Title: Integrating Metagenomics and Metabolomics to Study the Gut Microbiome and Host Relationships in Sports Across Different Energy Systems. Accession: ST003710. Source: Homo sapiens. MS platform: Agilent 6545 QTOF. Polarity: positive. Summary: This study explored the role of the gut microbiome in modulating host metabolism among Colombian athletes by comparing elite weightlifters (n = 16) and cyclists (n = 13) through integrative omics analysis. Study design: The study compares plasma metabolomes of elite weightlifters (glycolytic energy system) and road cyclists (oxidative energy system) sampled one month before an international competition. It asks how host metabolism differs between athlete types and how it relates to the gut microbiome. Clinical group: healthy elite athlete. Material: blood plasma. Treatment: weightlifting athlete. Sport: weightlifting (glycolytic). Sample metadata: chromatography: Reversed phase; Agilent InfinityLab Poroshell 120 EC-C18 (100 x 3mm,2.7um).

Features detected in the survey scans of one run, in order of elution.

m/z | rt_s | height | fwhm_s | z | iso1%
200.238 | 530 | 2.2e3 | 4 | - | -
1071.491 | 530 | 1.7e3 | 6 | - | -
1089.929 | 530 | 1.5e3 | 9 | 2 | 88
1071.232 | 530 | 1.5e3 | 10 | 2 | 78
107.086 | 530 | 1.3e3 | 11 | - | -
1071.679 | 531 | 4.1e3 | 10 | - | -
456.332 | 531 | 3.6e3 | 4 | - | -
207.175 | 531 | 1.9e3 | 7 | - | -
237.150 | 531 | 1.7e3 | 6 | - | -
979.991 | 531 | 1.6e3 | 10 | - | -
952.274 | 531 | 1.3e3 | 15 | 3 | 92
472.304 | 532 | 7.9e3 | 3 | - | -
1071.804 | 532 | 2.8e3 | 15 | - | -
1087.489 | 532 | 2.6e3 | 5 | - | -
339.269 | 532 | 2.2e3 | 3 | - | -
1086.730 | 532 | 1.6e3 | 7 | - | -
121.101 | 532 | 1.4e3 | 16 | - | -
133.101 | 532 | 1.3e3 | 14 | - | -
1093.929 | 532 | 1.3e3 | 7 | - | -
109.101 | 533 | 1.9e3 | 19 | - | -
952.496 | 533 | 1.3e3 | 9 | - | -
1082.813 | 534 | 2.0e3 | 14 | 2 | 74
1094.060 | 534 | 1.4e3 | 12 | - | -
235.005 | 535 | 4.5e3 | 5 | - | -
270.280 | 535 | 2.8e3 | 3 | - | -
1083.065 | 535 | 2.0e3 | 13 | - | -
332.296 | 535 | 1.7e3 | 5 | - | -
121.072 | 535 | 1.3e3 | 141 | - | -
209.154 | 536 | 2.2e3 | 3 | - | -
102.092 | 536 | 1.8e3 | 12 | - | -
135.081 | 536 | 1.8e3 | 6 | - | -
250.029 | 536 | 1.5e3 | 6 | - | -
223.005 | 536 | 1.4e3 | 7 | - | -
985.939 | 536 | 1.3e3 | 5 | - | -
332.317 | 537 | 4.1e3 | 3 | - | -
1083.186 | 537 | 3.0e3 | 11 | - | -
1082.939 | 537 | 2.4e3 | 14 | 2 | 69
1067.058 | 537 | 1.9e3 | 12 | - | -
288.254 | 538 | 3.0e3 | 4 | - | -
512.334 | 538 | 2.1e3 | 4 | - | -
1066.928 | 538 | 1.4e3 | 14 | - | -
263.082 | 539 | 1.8e3 | 5 | - | -
1082.685 | 539 | 1.4e3 | 11 | 1 | 63
277.180 | 540 | 1.5e3 | 4 | - | -
90.948 | 541 | 4.9e3 | 40 | - | -
272.259 | 541 | 2.2e3 | 4 | - | -
84.937 | 541 | 1.3e3 | 34 | - | -
214.253 | 543 | 4.5e3 | 5 | 1 | 19
412.307 | 543 | 3.2e3 | 5 | - | -
593.333 | 546 | 1.3e3 | 4 | - | -
432.311 | 547 | 7.6e3 | 4 | 1 | 35
450.321 | 547 | 7.5e3 | 4 | 1 | 26
268.264 | 547 | 2.2e3 | 8 | - | -
616.178 | 549 | 2.1e3 | 6 | 1 | 49
106.086 | 550 | 5.4e3 | 4 | - | -
286.274 | 550 | 3.3e3 | 7 | - | -
332.298 | 550 | 2.1e3 | 4 | - | -
102.092 | 550 | 1.6e3 | 5 | - | -
287.278 | 550 | 1.3e3 | 5 | - | -
388.307 | 552 | 3.2e3 | 4 | - | -
251.128 | 553 | 4.4e3 | 5 | - | -
153.054 | 553 | 2.8e3 | 4 | - | -
365.171 | 553 | 1.4e3 | 6 | - | -
262.253 | 554 | 8.6e3 | 4 | 1 | 16
378.241 | 554 | 4.9e3 | 4 | - | -
346.010 | 554 | 1.5e3 | 38 | - | -
135.044 | 555 | 6.2e3 | 14 | 1 | 17
115.054 | 555 | 2.2e3 | 4 | - | -
106.942 | 555 | 1.7e3 | 11 | - | -
117.935 | 555 | 1.5e3 | 10 | - | -
201.055 | 556 | 8.7e3 | 4 | 1 | 16
237.112 | 556 | 4.4e3 | 4 | 1 | 24
255.123 | 556 | 3.2e3 | 5 | - | -
311.185 | 556 | 3.1e3 | 4 | - | -
333.169 | 556 | 2.0e3 | 4 | - | -
308.127 | 556 | 1.9e3 | 4 | - | -
143.050 | 556 | 1.4e3 | 5 | - | -
304.286 | 558 | 5.8e3 | 5 | - | -
348.991 | 558 | 1.4e3 | 6 | - | -
174.993 | 558 | 1.3e3 | 6 | - | -
540.367 | 559 | 3.8e3 | 6 | 1 | 34
99.004 | 559 | 3.2e3 | 8 | - | -
99.012 | 559 | 2.0e3 | 8 | - | -
316.285 | 559 | 1.7e3 | 6 | - | -
466.295 | 559 | 1.6e3 | 4 | - | -
316.249 | 562 | 4.9e3 | 4 | - | -
368.280 | 562 | 4.3e3 | 5 | - | -
458.349 | 562 | 4.0e3 | 4 | - | -
272.259 | 562 | 1.6e3 | 4 | - | -
116.070 | 562 | 1.3e3 | 5 | - | -
979.954 | 563 | 1.5e3 | 16 | - | -
201.055 | 564 | 3.2e3 | 4 | - | -
1024.530 | 564 | 2.3e3 | 12 | - | -
1091.872 | 564 | 1.4e3 | 8 | - | -
115.054 | 564 | 1.3e3 | 4 | - | -
966.392 | 565 | 3.9e3 | 8 | - | -
1088.688 | 565 | 2.5e3 | 8 | 1 | 63
915.688 | 565 | 1.8e3 | 4 | - | -
437.193 | 565 | 1.5e3 | 8 | - | -
1023.301 | 566 | 8.6e3 | 10 | 1 | 30
1023.415 | 566 | 7.4e3 | 9 | 1 | 26
1087.567 | 566 | 7.2e3 | 7 | 1 | 31
1023.476 | 566 | 6.5e3 | 8 | 1 | 25
1023.180 | 566 | 6.5e3 | 9 | - | -
1087.619 | 566 | 4.2e3 | 8 | 1 | 69
966.670 | 566 | 4.0e3 | 10 | - | -
966.560 | 566 | 3.9e3 | 9 | - | -
416.214 | 566 | 3.3e3 | 11 | - | -
1086.818 | 566 | 3.0e3 | 9 | - | -
1090.808 | 566 | 2.9e3 | 8 | 1 | 30
966.454 | 566 | 2.8e3 | 9 | 3 | 90
1087.763 | 566 | 2.8e3 | 10 | 1 | 86
1078.875 | 566 | 2.5e3 | 9 | - | -
1090.628 | 566 | 2.3e3 | 11 | - | -
966.825 | 566 | 2.2e3 | 9 | - | -
1023.818 | 566 | 1.9e3 | 5 | - | -
1090.558 | 566 | 1.7e3 | 9 | - | -
1026.827 | 566 | 1.6e3 | 7 | - | -
1024.782 | 566 | 1.5e3 | 5 | - | -
1086.757 | 566 | 1.5e3 | 7 | - | -
1026.524 | 566 | 1.5e3 | 7 | - | -
1022.947 | 566 | 1.4e3 | 7 | - | -
966.890 | 566 | 1.4e3 | 8 | - | -
1015.706 | 567 | 5.9e3 | 9 | - | -
1015.882 | 567 | 5.8e3 | 7 | 1 | 15
1023.591 | 567 | 5.4e3 | 8 | 1 | 36
966.620 | 567 | 4.9e3 | 7 | 1 | 29
1015.767 | 567 | 4.5e3 | 10 | - | -
1087.634 | 567 | 4.3e3 | 9 | 1 | 67
1023.648 | 567 | 4.3e3 | 8 | 1 | 41
966.507 | 567 | 3.8e3 | 9 | - | -
1023.704 | 567 | 3.7e3 | 9 | 1 | 30
1023.063 | 567 | 3.3e3 | 9 | 1 | 35
1090.494 | 567 | 3.3e3 | 8 | - | -
959.390 | 567 | 2.5e3 | 6 | - | -
966.730 | 567 | 2.5e3 | 8 | - | -
1087.806 | 567 | 2.3e3 | 14 | 2 | 148
702.341 | 567 | 2.1e3 | 6 | - | -
959.228 | 567 | 2.1e3 | 9 | - | -
959.168 | 567 | 2.0e3 | 7 | 3 | 99
959.333 | 567 | 1.9e3 | 12 | - | -
1026.636 | 567 | 1.9e3 | 5 | - | -
1026.470 | 567 | 1.7e3 | 7 | - | -
1026.585 | 567 | 1.6e3 | 8 | - | -
1088.995 | 567 | 1.6e3 | 7 | - | -
1026.767 | 567 | 1.5e3 | 11 | - | -
1026.236 | 567 | 1.5e3 | 6 | - | -
1082.939 | 567 | 1.4e3 | 8 | - | -
1071.121 | 567 | 1.3e3 | 5 | - | -
1086.941 | 568 | 7.5e3 | 8 | 2 | 128
1079.062 | 568 | 6.7e3 | 10 | 1 | 26
1023.124 | 568 | 5.1e3 | 8 | 1 | 37
1015.824 | 568 | 5.0e3 | 8 | - | -
1078.999 | 568 | 4.6e3 | 9 | 2 | 110
1078.936 | 568 | 4.5e3 | 8 | 2 | 141
1079.557 | 568 | 4.2e3 | 8 | 1 | 41
1086.875 | 568 | 4.0e3 | 6 | 1 | 56
1015.942 | 568 | 3.6e3 | 9 | 1 | 28
1015.647 | 568 | 3.6e3 | 9 | - | -
1016.000 | 568 | 3.4e3 | 10 | 1 | 38
1016.060 | 568 | 3.2e3 | 10 | 1 | 49
1088.499 | 568 | 2.9e3 | 11 | - | -
1015.590 | 568 | 2.9e3 | 9 | - | -
1079.619 | 568 | 2.8e3 | 8 | 1 | 60
357.279 | 568 | 2.7e3 | 8 | - | -
1023.003 | 568 | 2.6e3 | 5 | 1 | 48
1080.498 | 568 | 2.1e3 | 8 | - | -
1082.312 | 568 | 1.9e3 | 5 | - | -
915.798 | 568 | 1.8e3 | 12 | - | -
959.280 | 568 | 1.8e3 | 11 | 3 | 97
1090.447 | 568 | 1.7e3 | 11 | - | -
959.557 | 568 | 1.6e3 | 11 | - | -
1080.762 | 568 | 1.6e3 | 6 | - | -
1078.812 | 568 | 1.6e3 | 10 | - | -
915.844 | 568 | 1.5e3 | 6 | - | -
1090.365 | 568 | 1.5e3 | 11 | 2 | 86
1079.374 | 569 | 7.4e3 | 9 | 1 | 16
1079.120 | 569 | 7.4e3 | 13 | - | -
1017.115 | 569 | 2.0e3 | 6 | - | -
1079.688 | 569 | 2.0e3 | 9 | 1 | 79
1015.469 | 569 | 1.9e3 | 10 | - | -
1086.305 | 569 | 1.8e3 | 6 | - | -
433.332 | 569 | 1.5e3 | 13 | - | -
1082.685 | 569 | 1.4e3 | 13 | - | -
1086.687 | 569 | 1.4e3 | 11 | - | -
1082.734 | 569 | 1.3e3 | 13 | - | -
1016.310 | 569 | 1.2e3 | 8 | - | -
277.253 | 570 | 2.2e3 | 10 | - | -
1023.770 | 570 | 2.1e3 | 9 | - | -
1071.182 | 570 | 1.9e3 | 9 | - | -
1071.371 | 570 | 1.9e3 | 9 | - | -
1079.755 | 570 | 1.4e3 | 9 | - | -
1026.654 | 570 | 1.3e3 | 5 | - | -
89.940 | 571 | 2.5e3 | 8 | - | -
1088.822 | 571 | 1.8e3 | 8 | - | -
1087.725 | 571 | 1.5e3 | 4 | - | -
1082.491 | 571 | 1.3e3 | 10 | - | -
1016.119 | 572 | 2.1e3 | 13 | - | -
1070.927 | 572 | 1.3e3 | 8 | 3 | 142
1071.054 | 573 | 2.1e3 | 10 | - | -
1071.314 | 573 | 2.0e3 | 9 | - | -
1079.579 | 573 | 1.8e3 | 6 | - | -
235.133 | 573 | 1.6e3 | 17 | - | -
116.973 | 574 | 1.6e3 | 15 | - | -
1088.876 | 574 | 1.5e3 | 14 | - | -
117.936 | 574 | 1.3e3 | 7 | - | -
316.285 | 575 | 3.4e3 | 5 | - | -
415.321 | 575 | 1.8e3 | 4 | - | -
534.320 | 575 | 1.6e3 | 4 | - | -
316.321 | 577 | 2.8e3 | 5 | - | -
1023.245 | 577 | 2.2e3 | 7 | - | -
272.258 | 577 | 1.7e3 | 5 | - | -
358.296 | 578 | 2.6e3 | 7 | - | -
105.033 | 579 | 3.4e3 | 5 | - | -
270.280 | 580 | 2.1e3 | 8 | - | -
109.101 | 580 | 1.5e3 | 34 | - | -
1082.812 | 580 | 1.4e3 | 6 | - | -
583.254 | 581 | 3.3e3 | 4 | 1 | 38
582.248 | 582 | 1.9e3 | 8 | - | -
544.340 | 582 | 1.5e3 | 17 | - | -
1087.554 | 583 | 1.4e3 | 9 | - | -
243.007 | 583 | 1.4e3 | 9 | - | -
295.227 | 584 | 1.4e3 | 13 | - | -
228.269 | 585 | 3.9e3 | 7 | 1 | 15
1079.114 | 585 | 2.2e3 | 4 | - | -
394.296 | 588 | 3.3e3 | 4 | - | -
121.101 | 589 | 1.6e3 | 12 | - | -
198.185 | 590 | 1.5e3 | 7 | - | -
516.309 | 591 | 3.9e3 | 4 | - | -
585.270 | 591 | 3.8e3 | 4 | 1 | 21
235.133 | 591 | 2.1e3 | 4 | - | -
329.318 | 593 | 2.7e3 | 5 | - | -
67.999 | 593 | 1.5e3 | 12 | - | -
118.943 | 593 | 1.4e3 | 5 | - | -
84.937 | 593 | 1.3e3 | 18 | - | -
116.972 | 594 | 2.0e3 | 4 | - | -
106.943 | 594 | 1.6e3 | 5 | - | -
492.308 | 595 | 2.8e3 | 5 | - | -
277.253 | 595 | 1.5e3 | 23 | - | -
80.940 | 595 | 1.4e3 | 59 | - | -
394.296 | 596 | 2.4e3 | 4 | - | -
295.118 | 597 | 5.9e3 | 4 | - | -
184.074 | 597 | 5.7e3 | 5 | - | -
1087.374 | 597 | 1.7e3 | 10 | - | -
393.310 | 597 | 1.6e3 | 4 | - | -
115.054 | 597 | 1.4e3 | 8 | - | -
318.326 | 597 | 1.2e3 | 11 | - | -
129.054 | 598 | 7.3e3 | 4 | - | -
104.062 | 598 | 7.0e3 | 4 | - | -
103.054 | 598 | 6.6e3 | 4 | - | -
147.065 | 598 | 5.6e3 | 4 | - | -
105.070 | 598 | 5.6e3 | 5 | 1 | 13
851.396 | 598 | 5.5e3 | 4 | - | -
133.065 | 598 | 5.0e3 | 5 | - | -
117.070 | 598 | 4.9e3 | 4 | - | -
397.202 | 598 | 4.3e3 | 4 | - | -
77.039 | 598 | 4.0e3 | 9 | - | -
446.254 | 598 | 3.8e3 | 4 | - | -
460.270 | 598 | 3.8e3 | 4 | - | -
91.054 | 598 | 3.8e3 | 4 | - | -
263.129 | 598 | 3.4e3 | 4 | - | -
111.044 | 598 | 3.0e3 | 4 | - | -
69.034 | 598 | 1.8e3 | 4 | - | -
120.110 | 598 | 1.7e3 | 4 | - | -
145.102 | 598 | 1.5e3 | 6 | - | -
520.340 | 599 | 1.7e3 | 9 | - | -
207.137 | 599 | 1.3e3 | 6 | - | -
177.127 | 600 | 6.7e3 | 4 | - | -
149.060 | 600 | 4.9e3 | 6 | - | -
273.110 | 600 | 2.8e3 | 4 | - | -
195.065 | 600 | 2.1e3 | 4 | - | -
1087.268 | 600 | 1.5e3 | 9 | - | -
205.137 | 600 | 1.4e3 | 4 | - | -
140.069 | 600 | 1.2e3 | 10 | - | -
159.117 | 601 | 1.7e3 | 4 | - | -
72.946 | 601 | 1.5e3 | 82 | - | -
1023.309 | 602 | 1.3e3 | 13 | - | -
1087.388 | 602 | 1.3e3 | 8 | - | -
167.071 | 603 | 3.8e3 | 4 | - | -
121.028 | 603 | 3.1e3 | 4 | - | -
243.138 | 603 | 2.5e3 | 4 | - | -
93.984 | 603 | 1.6e3 | 12 | - | -
117.935 | 603 | 1.4e3 | 35 | - | -
106.086 | 604 | 7.6e3 | 5 | - | -
310.236 | 604 | 3.4e3 | 5 | - | -
95.049 | 604 | 2.1e3 | 5 | - | -
438.300 | 604 | 1.3e3 | 5 | - | -
1023.412 | 605 | 1.5e3 | 13 | - | -
344.280 | 606 | 5.9e3 | 4 | 1 | 23
362.246 | 606 | 4.0e3 | 4 | - | -
370.295 | 610 | 5.6e3 | 5 | - | -
201.127 | 610 | 2.0e3 | 6 | - | -
300.326 | 610 | 1.4e3 | 5 | - | -
585.270 | 612 | 6.2e3 | 4 | 1 | 37
584.263 | 612 | 4.5e3 | 4 | - | -
396.311 | 612 | 2.8e3 | 4 | - | -
397.314 | 612 | 1.3e3 | 5 | - | -
119.086 | 613 | 6.0e3 | 5 | 1 | 15
415.212 | 613 | 5.8e3 | 5 | - | -
101.060 | 613 | 3.8e3 | 5 | - | -
606.259 | 613 | 3.4e3 | 4 | - | -
568.232 | 613 | 2.2e3 | 4 | - | -
557.197 | 613 | 2.0e3 | 4 | - | -
228.269 | 613 | 1.8e3 | 9 | - | -
453.168 | 613 | 1.7e3 | 7 | - | -
390.359 | 613 | 1.5e3 | 5 | - | -
111.044 | 613 | 1.4e3 | 5 | - | -
583.256 | 613 | 1.3e3 | 4 | - | -
437.193 | 614 | 4.5e3 | 5 | 1 | 34
510.277 | 614 | 4.1e3 | 4 | - | -
567.227 | 614 | 2.9e3 | 4 | - | -
450.298 | 614 | 2.6e3 | 4 | - | -
625.186 | 614 | 1.5e3 | 4 | - | -
125.000 | 614 | 1.4e3 | 8 | - | -
1087.124 | 614 | 1.3e3 | 23 | - | -
429.299 | 615 | 1.8e3 | 4 | - | -
360.348 | 615 | 2.2e3 | 4 | - | -
298.311 | 615 | 1.7e3 | 5 | - | -
272.295 | 616 | 6.1e3 | 4 | - | -
317.358 | 616 | 5.0e3 | 7 | - | -
553.279 | 616 | 1.5e3 | 4 | - | -
434.384 | 617 | 1.2e3 | 4 | - | -
357.279 | 618 | 3.3e3 | 4 | - | -
311.258 | 618 | 1.6e3 | 6 | - | -
512.336 | 619 | 3.3e3 | 6 | 1 | 31
282.280 | 619 | 2.3e3 | 5 | - | -
1087.379 | 619 | 1.6e3 | 8 | - | -
476.277 | 620 | 3.9e3 | 4 | 1 | 47
500.277 | 623 | 7.3e3 | 4 | - | -
516.307 | 623 | 4.3e3 | 4 | - | -
382.272 | 623 | 3.8e3 | 5 | 1 | 30
1087.317 | 623 | 1.5e3 | 6 | - | -
617.239 | 623 | 1.4e3 | 5 | - | -
593.245 | 623 | 1.3e3 | 4 | - | -
265.181 | 625 | 1.4e3 | 8 | - | -
242.284 | 626 | 2.3e3 | 5 | - | -
194.118 | 627 | 4.6e3 | 51 | - | -
564.306 | 627 | 3.9e3 | 4 | 1 | 29
122.054 | 627 | 1.6e3 | 22 | - | -
416.337 | 627 | 1.5e3 | 4 | - | -
641.241 | 627 | 1.3e3 | 5 | - | -
298.311 | 628 | 4.5e3 | 4 | - | -
476.278 | 628 | 4.3e3 | 6 | - | -
77.039 | 628 | 3.5e3 | 8 | - | -
105.044 | 628 | 1.6e3 | 5 | - | -
106.086 | 629 | 2.4e3 | 10 | - | -
415.211 | 629 | 1.9e3 | 6 | - | -
255.138 | 630 | 2.7e3 | 4 | - | -
314.305 | 630 | 2.0e3 | 9 | - | -
506.324 | 630 | 1.5e3 | 4 | - | -
534.316 | 630 | 1.2e3 | 4 | - | -
258.279 | 631 | 8.6e3 | 5 | 1 | 14
104.107 | 631 | 4.7e3 | 5 | - | -
224.128 | 631 | 4.2e3 | 52 | - | -
509.336 | 631 | 4.0e3 | 4 | - | -
540.306 | 631 | 3.9e3 | 5 | 1 | 36
300.290 | 631 | 3.1e3 | 5 | - | -
560.289 | 631 | 2.0e3 | 5 | - | -
617.241 | 631 | 1.8e3 | 3 | - | -
119.050 | 631 | 1.3e3 | 9 | - | -
360.348 | 632 | 8.6e3 | 4 | 1 | 26
272.296 | 632 | 4.7e3 | 4 | - | -
229.086 | 632 | 2.6e3 | 5 | - | -
337.273 | 632 | 2.1e3 | 5 | - | -
109.101 | 632 | 1.9e3 | 7 | - | -
151.039 | 632 | 1.9e3 | 5 | - | -
478.264 | 632 | 1.8e3 | 6 | - | -
93.956 | 632 | 1.3e3 | 15 | - | -
256.301 | 633 | 8.3e3 | 5 | 1 | 28
121.101 | 633 | 1.8e3 | 5 | - | -
483.220 | 633 | 1.5e3 | 6 | - | -
305.118 | 634 | 6.1e3 | 5 | 1 | 23
311.259 | 634 | 2.8e3 | 3 | - | -
332.318 | 634 | 2.0e3 | 5 | - | -
212.238 | 635 | 7.9e3 | 5 | 1 | 19
344.280 | 635 | 1.7e3 | 5 | - | -
242.285 | 636 | 1.3e3 | 7 | - | -
566.324 | 636 | 1.3e3 | 5 | - | -
422.327 | 637 | 4.2e3 | 4 | 1 | 40
564.289 | 637 | 1.5e3 | 4 | - | -
632.277 | 638 | 6.9e3 | 4 | 1 | 34
593.243 | 638 | 6.4e3 | 4 | 1 | 40
583.213 | 638 | 5.2e3 | 4 | 1 | 32
661.228 | 638 | 4.7e3 | 4 | 1 | 25
476.314 | 638 | 4.3e3 | 4 | 1 | 26
651.200 | 638 | 4.2e3 | 4 | 1 | 27
604.281 | 638 | 4.1e3 | 4 | - | -
584.263 | 638 | 3.5e3 | 4 | - | -
548.244 | 638 | 3.1e3 | 4 | - | -
641.174 | 638 | 2.6e3 | 3 | - | -
457.234 | 638 | 2.5e3 | 5 | - | -
614.270 | 638 | 2.3e3 | 4 | - | -
643.170 | 638 | 1.8e3 | 4 | - | -
361.274 | 638 | 1.7e3 | 6 | - | -
228.269 | 638 | 1.6e3 | 8 | - | -
222.112 | 638 | 1.6e3 | 10 | - | -
839.327 | 638 | 1.6e3 | 4 | - | -
578.278 | 638 | 1.5e3 | 7 | - | -
616.233 | 638 | 1.5e3 | 4 | - | -
125.000 | 638 | 1.3e3 | 7 | - | -
